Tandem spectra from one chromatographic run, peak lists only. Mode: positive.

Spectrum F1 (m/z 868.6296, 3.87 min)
-----
722.3859 <999>
723.3297 <646>
414.1349 <319>
724.4702 <221>
866.4532 <133>
415.2972 <128>
417.9290 <121>
503.9803 <116>
471.9371 <100>
849.1866 <97>
487.9289 <79>
757.7092 <78>
833.3118 <78>
404.0056 <73>
826.0966 <73>
517.0496 <69>
794.7723 <65>
434.8655 <63>
831.0035 <63>
529.9907 <57>
783.1819 <57>
452.0461 <57>
647.4339 <54>
401.8992 <54>
815.1154 <53>
505.0965 <51>
415.0279 <51>
850.1697 <51>
-----

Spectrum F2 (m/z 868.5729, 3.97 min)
-----
487.9594 <999>
401.9557 <592>
866.4055 <590>
486.0049 <565>
489.0346 <529>
851.2014 <456>
504.0450 <388>
471.9799 <350>
833.9588 <335>
849.2090 <321>
795.3032 <304>
819.1503 <300>
722.4514 <274>
350.9280 <261>
833.5282 <259>
831.1165 <229>
403.9000 <225>
449.9096 <223>
484.8969 <222>
829.1478 <212>
749.7411 <211>
833.2214 <209>
546.0536 <208>
488.1138 <204>
501.8350 <202>
386.2104 <196>
720.6487 <196>
795.7739 <187>
-----

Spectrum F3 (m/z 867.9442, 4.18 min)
-----
850.5007 <999>
851.4509 <434>
722.4160 <288>
852.4738 <154>
723.3857 <132>
414.1195 <61>
851.5864 <57>
850.7706 <42>
502.0444 <36>
849.2319 <30>
720.3072 <30>
704.3906 <29>
721.4453 <24>
724.3621 <21>
412.1264 <21>
852.6329 <20>
-----

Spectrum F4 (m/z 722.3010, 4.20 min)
-----
704.3864 <999>
705.3631 <490>
576.2417 <351>
414.1244 <139>
706.4082 <115>
577.3253 <114>
720.3247 <98>
704.6158 <53>
396.1114 <43>
415.2023 <43>
705.7623 <40>
574.3583 <31>
702.9448 <28>
575.1604 <26>
560.2094 <24>
657.0222 <24>
703.9841 <23>
457.0233 <23>
416.3656 <23>
576.4635 <23>
659.8349 <21>
413.1154 <21>
-----

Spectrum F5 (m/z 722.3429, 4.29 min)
-----
704.3994 <999>
720.4420 <450>
705.3221 <447>
576.2819 <292>
399.9466 <270>
706.3757 <235>
703.2412 <175>
559.2585 <169>
335.9636 <164>
382.2230 <115>
558.1896 <102>
574.1995 <100>
512.9832 <96>
445.1159 <92>
382.9920 <85>
397.8723 <78>
705.5248 <76>
675.1351 <73>
662.0844 <72>
655.0844 <69>
683.9592 <67>
702.4009 <59>
651.2719 <59>
359.9648 <59>
367.8344 <58>
346.0876 <58>
690.9613 <57>
704.5659 <55>
-----

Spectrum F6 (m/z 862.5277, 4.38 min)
-----
846.3660 <999>
845.1084 <913>
457.8918 <682>
470.0170 <681>
843.8531 <530>
532.0164 <494>
843.1321 <468>
414.0248 <430>
472.0189 <413>
439.9007 <405>
399.9184 <395>
844.2504 <334>
806.9604 <300>
440.9072 <300>
411.9435 <299>
444.0468 <298>
845.3959 <297>
405.9302 <273>
763.3433 <268>
813.1649 <268>
448.0242 <267>
397.9340 <254>
715.3709 <244>
279.0533 <241>
531.0062 <240>
843.3068 <230>
709.0550 <228>
716.3329 <220>
-----

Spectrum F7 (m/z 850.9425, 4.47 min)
-----
705.3674 <999>
704.3748 <940>
706.4102 <336>
396.1849 <323>
397.1500 <161>
488.0156 <143>
486.0205 <90>
704.6260 <81>
707.3857 <78>
401.9301 <74>
772.0548 <53>
831.2486 <51>
383.9232 <45>
813.2824 <43>
664.9595 <43>
804.1954 <43>
399.9267 <41>
803.1710 <40>
746.1784 <39>
812.1288 <38>
789.3657 <36>
385.9006 <34>
829.3211 <32>
502.9687 <32>
416.0010 <32>
723.2100 <31>
805.9340 <31>
368.0092 <31>
-----

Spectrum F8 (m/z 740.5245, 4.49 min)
-----
594.2828 <999>
432.1461 <340>
595.2964 <319>
721.2121 <311>
306.0590 <271>
353.9457 <256>
415.9799 <241>
434.0182 <206>
720.4404 <195>
721.4351 <193>
425.8328 <181>
703.2169 <174>
596.3075 <168>
397.8351 <166>
722.1368 <161>
723.3259 <161>
398.0613 <157>
407.9442 <151>
371.9597 <145>
351.9466 <145>
556.0608 <142>
417.7407 <137>
391.7970 <134>
435.6561 <125>
343.1797 <117>
415.6855 <115>
433.1873 <112>
409.9482 <110>
-----

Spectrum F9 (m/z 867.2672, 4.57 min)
-----
722.4139 <999>
720.4279 <702>
721.4337 <491>
850.5335 <369>
412.1241 <349>
723.4200 <336>
414.1862 <308>
851.4815 <139>
413.1881 <95>
864.4247 <39>
485.9915 <38>
722.7409 <38>
381.0847 <35>
394.0688 <34>
396.1472 <34>
576.4194 <34>
380.1405 <30>
415.1139 <30>
501.9267 <27>
397.9872 <25>
487.9224 <23>
848.4899 <22>
401.9715 <21>
812.1506 <21>
723.6471 <20>
-----

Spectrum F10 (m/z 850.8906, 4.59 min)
-----
385.9585 <999>
487.9900 <891>
485.9343 <846>
401.9779 <310>
486.9543 <291>
831.1951 <225>
765.1223 <206>
471.9480 <195>
469.9504 <171>
705.4073 <142>
486.1042 <142>
833.0823 <120>
386.9761 <109>
704.2819 <96>
832.1407 <93>
833.3605 <80>
399.8426 <80>
814.2078 <79>
400.9135 <77>
470.9749 <71>
819.1368 <69>
784.1992 <65>
485.0460 <63>
403.9312 <63>
320.0239 <63>
813.1525 <61>
672.9713 <61>
803.2369 <59>
-----

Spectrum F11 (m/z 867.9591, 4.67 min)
-----
722.4441 <999>
723.3864 <568>
414.1711 <320>
724.3831 <198>
850.4847 <96>
415.1770 <87>
722.6317 <76>
502.0725 <75>
848.2205 <70>
851.4609 <47>
720.4133 <46>
504.0259 <44>
721.4542 <44>
849.2503 <42>
385.9707 <42>
847.2721 <27>
378.1673 <26>
576.2388 <26>
396.1531 <25>
577.2963 <23>
442.0476 <22>
417.9946 <22>
831.1584 <22>
830.2153 <20>
-----

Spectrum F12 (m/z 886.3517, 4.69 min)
-----
866.4982 <999>
884.4501 <799>
867.5132 <509>
704.3962 <440>
396.1130 <313>
705.3876 <203>
382.0995 <172>
412.1483 <164>
868.4260 <145>
852.3397 <133>
868.1763 <127>
397.1501 <123>
740.4083 <118>
414.1740 <110>
853.4212 <106>
368.1846 <97>
437.9287 <89>
384.1601 <85>
469.9099 <81>
720.3257 <81>
487.9641 <79>
721.3453 <78>
383.1445 <70>
455.9288 <69>
485.9463 <65>
484.1026 <64>
471.9977 <61>
851.3215 <59>
-----

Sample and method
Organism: Fungi
Acquired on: amaZon X
Preparation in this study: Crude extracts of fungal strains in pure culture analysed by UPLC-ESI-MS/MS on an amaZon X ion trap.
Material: crude extract of pure fungal culture
Method: UPLC-ESI-MS/MS, amaZon X
Setting: root endosphere isolate
Project: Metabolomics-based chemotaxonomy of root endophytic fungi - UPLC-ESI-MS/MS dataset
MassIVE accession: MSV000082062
